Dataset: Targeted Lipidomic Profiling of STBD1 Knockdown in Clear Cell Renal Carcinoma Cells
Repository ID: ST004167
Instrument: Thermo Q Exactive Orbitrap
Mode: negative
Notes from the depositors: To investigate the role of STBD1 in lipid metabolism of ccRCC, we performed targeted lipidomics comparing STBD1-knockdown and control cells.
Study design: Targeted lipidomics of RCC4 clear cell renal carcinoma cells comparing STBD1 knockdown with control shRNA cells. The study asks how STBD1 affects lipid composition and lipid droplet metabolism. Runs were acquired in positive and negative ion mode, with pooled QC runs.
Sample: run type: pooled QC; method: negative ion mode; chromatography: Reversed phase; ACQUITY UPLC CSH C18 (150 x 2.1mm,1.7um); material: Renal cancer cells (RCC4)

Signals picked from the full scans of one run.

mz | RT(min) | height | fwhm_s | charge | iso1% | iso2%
809.6040 | 13.16 | 3.2e4 | 6 | - | - | -
773.4777 | 13.16 | 2.1e4 | 6 | - | - | -
982.6751 | 13.16 | 1.8e4 | 15 | - | - | -
1365.9765 | 13.16 | 1.7e4 | 52 | - | - | -
834.7994 | 13.19 | 7.1e4 | 109 | - | - | -
825.7656 | 13.19 | 6.8e4 | 60 | - | - | -
997.6826 | 13.19 | 3.7e4 | 18 | - | - | -
279.8569 | 13.19 | 2.3e4 | 52 | - | - | -
527.8722 | 13.19 | 2.2e4 | 51 | - | - | -
231.9175 | 13.19 | 1.7e4 | 10 | - | - | -
210.9495 | 13.19 | 1.5e4 | 52 | - | - | -
850.7851 | 13.22 | 9.0e4 | 60 | 1 | 58 | 14
930.6997 | 13.22 | 3.7e4 | 16 | - | - | -
1065.6694 | 13.22 | 2.1e4 | 13 | 1 | 46 | -
306.9378 | 13.22 | 1.8e4 | 23 | - | - | -
901.7116 | 13.30 | 3.1e4 | 11 | - | - | -
1167.7822 | 13.30 | 2.3e4 | 20 | - | - | -
998.6892 | 13.30 | 2.2e4 | 13 | 1 | 83 | -
255.1966 | 13.30 | 1.5e4 | 13 | - | - | -
874.6904 | 13.32 | 1.3e5 | 8 | - | - | -
648.6297 | 13.32 | 8.8e4 | 7 | - | - | -
1208.8261 | 13.32 | 7.0e4 | 8 | 1 | 63 | -
952.7070 | 13.32 | 4.9e4 | 10 | - | - | -
783.5248 | 13.32 | 4.1e4 | 7 | - | - | -
248.9867 | 13.32 | 4.0e4 | 52 | - | - | -
257.9392 | 13.32 | 1.9e4 | 43 | - | - | -
328.1691 | 13.32 | 1.6e4 | 44 | - | - | -
870.7048 | 13.35 | 1.6e5 | 8 | 1 | 56 | -
704.8157 | 13.35 | 2.8e4 | 52 | - | - | -
786.8435 | 13.35 | 2.5e4 | 52 | - | - | -
288.8589 | 13.35 | 1.7e4 | 43 | - | - | -
691.5376 | 13.35 | 1.5e4 | 13 | - | - | -
918.8073 | 13.35 | 1.5e4 | 48 | - | - | -
736.6080 | 13.38 | 1.6e5 | 6 | 1 | 43 | -
704.5390 | 13.38 | 1.5e5 | 8 | 1 | 41 | -
702.5410 | 13.38 | 1.3e5 | 8 | 1 | 53 | -
984.6482 | 13.38 | 7.9e4 | 6 | 1 | 70 | 53
897.7152 | 13.38 | 5.9e4 | 5 | - | - | -
957.6224 | 13.38 | 5.7e4 | 6 | - | - | -
650.8689 | 13.38 | 5.3e4 | 112 | - | - | -
512.8788 | 13.38 | 4.7e4 | 164 | - | - | -
500.8535 | 13.38 | 4.5e4 | 81 | - | - | -
943.6783 | 13.38 | 4.1e4 | 8 | - | - | -
1168.7851 | 13.38 | 3.3e4 | 13 | - | - | -
640.8408 | 13.38 | 3.3e4 | 49 | - | - | -
558.8119 | 13.38 | 2.0e4 | 23 | - | - | -
657.8891 | 13.38 | 1.8e4 | 24 | - | - | -
566.9029 | 13.38 | 1.8e4 | 52 | - | - | -
243.1239 | 13.38 | 1.7e4 | 52 | - | - | -
492.8216 | 13.38 | 1.6e4 | 47 | - | - | -
283.2283 | 13.38 | 1.6e4 | 44 | - | - | -
257.1395 | 13.38 | 1.5e4 | 49 | - | - | -
255.1239 | 13.38 | 1.5e4 | 19 | - | - | -
812.6991 | 13.41 | 1.8e5 | 8 | 1 | 64 | -
588.8984 | 13.41 | 1.7e5 | 202 | 1 | 12 | -
894.6229 | 13.41 | 1.7e5 | 8 | 1 | 52 | 15
510.8819 | 13.41 | 1.5e5 | 148 | - | - | -
892.6256 | 13.41 | 1.3e5 | 8 | 1 | 66 | -
724.8734 | 13.41 | 7.1e4 | 157 | - | - | -
947.5917 | 13.41 | 5.5e4 | 6 | 1 | 52 | -
1062.6664 | 13.41 | 5.1e4 | 8 | 1 | 90 | -
504.8651 | 13.41 | 5.0e4 | 162 | - | - | -
401.9259 | 13.41 | 4.3e4 | 91 | - | - | -
572.8529 | 13.41 | 4.3e4 | 157 | - | - | -
604.8725 | 13.41 | 3.7e4 | 49 | - | - | -
858.6201 | 13.41 | 3.2e4 | 6 | - | - | -
937.5650 | 13.41 | 2.4e4 | 6 | - | - | -
908.6360 | 13.41 | 2.3e4 | 10 | - | - | -
341.2701 | 13.41 | 1.6e4 | 52 | - | - | -
443.8981 | 13.41 | 1.6e4 | 43 | - | - | -
281.2124 | 13.41 | 1.5e4 | 18 | - | - | -
668.5169 | 13.41 | 1.5e4 | 36 | - | - | -
844.8024 | 13.41 | 1.5e4 | 30 | - | - | -
738.6631 | 13.43 | 1.8e5 | 8 | 1 | 55 | 10
768.6732 | 13.43 | 1.2e5 | 8 | 1 | 54 | -
758.6439 | 13.43 | 1.2e5 | 8 | 1 | 50 | 36
755.6524 | 13.43 | 6.6e4 | 6 | 1 | 46 | -
954.7622 | 13.43 | 4.1e4 | 5 | - | - | -
537.9015 | 13.43 | 3.1e4 | 136 | - | - | -
721.6558 | 13.43 | 2.1e4 | 8 | - | - | -
498.9150 | 13.43 | 2.0e4 | 137 | - | - | -
1035.7678 | 13.43 | 1.7e4 | 11 | - | - | -
490.8245 | 13.43 | 1.6e4 | 46 | - | - | -
675.4965 | 13.43 | 1.6e4 | 49 | - | - | -
286.8621 | 13.43 | 1.6e4 | 40 | - | - | -
728.6339 | 13.46 | 1.6e5 | 8 | - | - | -
723.6268 | 13.46 | 1.6e5 | 6 | 1 | 55 | -
729.6373 | 13.46 | 1.3e5 | 6 | 1 | 47 | 19
820.6140 | 13.46 | 1.1e5 | 6 | 1 | 57 | -
699.6119 | 13.46 | 6.9e4 | 10 | - | - | -
947.7724 | 13.46 | 6.8e4 | 39 | - | - | -
852.6443 | 13.46 | 5.7e4 | 11 | 1 | 60 | -
740.5573 | 13.46 | 5.3e4 | 6 | - | - | -
785.6627 | 13.46 | 3.6e4 | 8 | - | - | -
673.8760 | 13.46 | 1.5e4 | 48 | - | - | -
702.6188 | 13.49 | 1.8e5 | 7 | 1 | 46 | 36
840.6493 | 13.49 | 3.7e4 | 8 | - | - | -
315.8339 | 13.49 | 2.0e4 | 34 | - | - | -
780.6337 | 13.49 | 1.9e4 | 7 | - | - | -
867.7154 | 13.51 | 2.0e4 | 49 | - | - | -
970.7494 | 13.51 | 1.7e4 | 10 | - | - | -
714.5414 | 13.54 | 1.6e5 | 7 | 1 | 46 | 88
938.6926 | 13.54 | 1.0e5 | 7 | 1 | 57 | -
748.6078 | 13.54 | 5.9e4 | 7 | - | - | -
887.6950 | 13.54 | 5.4e4 | 7 | - | - | -
984.6823 | 13.54 | 3.3e4 | 7 | - | - | -
1006.6794 | 13.54 | 3.0e4 | 7 | - | - | -
980.7773 | 13.54 | 3.0e4 | 12 | - | - | -
700.6024 | 13.57 | 1.6e5 | 8 | 1 | 46 | 28
710.6316 | 13.57 | 1.5e5 | 8 | - | - | -
814.6346 | 13.57 | 9.6e4 | 8 | 1 | 46 | 12
727.6219 | 13.57 | 4.3e4 | 7 | - | - | -
664.6257 | 13.57 | 3.4e4 | 7 | 1 | 51 | -
744.5548 | 13.57 | 2.6e4 | 12 | - | - | -
882.6217 | 13.57 | 2.2e4 | 7 | - | - | -
1046.7740 | 13.59 | 1.5e5 | 7 | 1 | 56 | 22
784.6241 | 13.59 | 1.0e5 | 13 | 1 | 60 | -
732.6292 | 13.59 | 8.9e4 | 7 | 1 | 46 | -
742.6580 | 13.59 | 7.7e4 | 8 | 1 | 67 | -
1114.7613 | 13.59 | 4.6e4 | 7 | 1 | 67 | -
824.6087 | 13.59 | 3.2e4 | 7 | - | - | -
810.6426 | 13.59 | 2.8e4 | 10 | 1 | 47 | -
852.6109 | 13.59 | 2.5e4 | 12 | - | - | -
1037.7494 | 13.59 | 2.1e4 | 7 | - | - | -
248.9841 | 13.62 | 3.2e4 | 52 | - | - | -
920.5982 | 13.65 | 1.6e4 | 8 | - | - | -
859.6911 | 13.68 | 2.8e4 | 26 | 1 | 49 | -
850.8204 | 13.68 | 1.9e4 | 34 | - | - | -
833.7953 | 13.71 | 1.2e5 | 157 | - | - | -
239.9494 | 13.71 | 7.8e4 | 10 | - | - | -
229.8741 | 13.71 | 5.8e4 | 28 | - | - | -
221.1546 | 13.71 | 5.3e4 | 10 | - | - | -
714.8446 | 13.71 | 5.3e4 | 145 | - | - | -
671.5656 | 13.71 | 5.0e4 | 7 | - | - | -
792.8612 | 13.71 | 4.0e4 | 128 | - | - | -
795.4402 | 13.71 | 2.7e4 | 7 | - | - | -
900.6699 | 13.71 | 2.6e4 | 17 | 1 | 60 | -
772.8033 | 13.71 | 2.4e4 | 48 | - | - | -
241.9464 | 13.71 | 2.4e4 | 12 | - | - | -
285.9090 | 13.71 | 2.1e4 | 10 | - | - | -
661.5367 | 13.71 | 2.0e4 | 7 | - | - | -
796.4301 | 13.71 | 1.9e4 | 7 | - | - | -
508.8776 | 13.71 | 1.9e4 | 23 | - | - | -
556.8789 | 13.71 | 1.8e4 | 25 | - | - | -
317.9658 | 13.71 | 1.7e4 | 8 | - | - | -
473.2833 | 13.73 | 1.4e5 | 10 | 1 | 31 | -
712.5791 | 13.73 | 8.1e4 | 10 | - | - | -
236.1054 | 13.73 | 7.4e4 | 10 | - | - | -
294.1795 | 13.73 | 7.0e4 | 12 | - | - | -
659.5396 | 13.73 | 6.4e4 | 7 | - | - | -
239.9030 | 13.73 | 5.4e4 | 10 | - | - | -
436.8774 | 13.73 | 4.3e4 | 192 | - | - | -
507.8765 | 13.73 | 3.4e4 | 28 | - | - | -
801.4439 | 13.73 | 2.9e4 | 7 | - | - | -
1085.7795 | 13.73 | 2.9e4 | 12 | 1 | 62 | -
835.8021 | 13.73 | 2.2e4 | 52 | - | - | -
375.8784 | 13.73 | 2.1e4 | 17 | - | - | -
783.4459 | 13.73 | 2.0e4 | 10 | - | - | -
785.4487 | 13.73 | 1.9e4 | 7 | - | - | -
440.8899 | 13.73 | 1.8e4 | 18 | - | - | -
435.8946 | 13.73 | 1.8e4 | 33 | - | - | -
299.9609 | 13.73 | 1.7e4 | 10 | - | - | -
220.1467 | 13.73 | 1.6e4 | 8 | - | - | -
854.6261 | 13.73 | 1.6e4 | 7 | - | - | -
231.8711 | 13.73 | 1.5e4 | 33 | - | - | -
255.1967 | 13.73 | 1.5e4 | 33 | - | - | -
786.6392 | 13.76 | 6.9e4 | 12 | 1 | 48 | -
703.5468 | 13.76 | 4.4e4 | 10 | 1 | 51 | 37
648.8546 | 13.76 | 2.4e4 | 54 | - | - | -
443.8659 | 13.76 | 2.4e4 | 54 | - | - | -
226.9663 | 13.76 | 1.7e4 | 35 | - | - | -
511.8536 | 13.76 | 1.6e4 | 51 | - | - | -
644.8521 | 13.76 | 1.6e4 | 30 | - | - | -
702.5495 | 13.76 | 1.5e4 | 10 | - | - | -
231.9175 | 13.79 | 1.7e4 | 35 | - | - | -
708.6523 | 13.82 | 9.9e4 | 7 | 1 | 47 | -
698.6236 | 13.82 | 8.7e4 | 7 | - | - | -
725.6430 | 13.82 | 4.0e4 | 7 | - | - | -
942.7177 | 13.84 | 1.3e5 | 20 | 1 | 60 | 24
947.7730 | 13.84 | 5.3e4 | 68 | - | - | -
1010.7054 | 13.84 | 3.2e4 | 13 | 1 | 62 | -
207.8366 | 13.84 | 1.9e4 | 18 | - | - | -
1078.6927 | 13.84 | 1.8e4 | 10 | 1 | 52 | -
217.8654 | 13.84 | 1.6e4 | 49 | - | - | -
872.7205 | 13.87 | 1.2e5 | 7 | 1 | 54 | -
862.6910 | 13.87 | 6.7e4 | 8 | 1 | 39 | -
890.6847 | 13.87 | 4.2e4 | 21 | 1 | 65 | -
1052.6761 | 13.87 | 2.1e4 | 12 | - | - | -
255.8223 | 13.87 | 2.1e4 | 51 | - | - | -
715.6260 | 13.87 | 1.9e4 | 8 | - | - | -
699.6267 | 13.90 | 9.0e4 | 10 | 1 | 50 | 18
796.6143 | 13.90 | 5.2e4 | 7 | - | - | -
718.5554 | 13.90 | 3.3e4 | 7 | - | - | -
716.5568 | 13.90 | 3.1e4 | 7 | - | - | -
669.6162 | 13.90 | 3.1e4 | 18 | - | - | -
869.7140 | 13.90 | 2.5e4 | 12 | - | - | -
816.6111 | 13.90 | 2.2e4 | 7 | - | - | -
317.8308 | 13.90 | 1.5e4 | 10 | - | - | -
782.6890 | 13.93 | 1.9e5 | 8 | 1 | 48 | -
916.7024 | 13.93 | 1.5e5 | 21 | 1 | 57 | 20
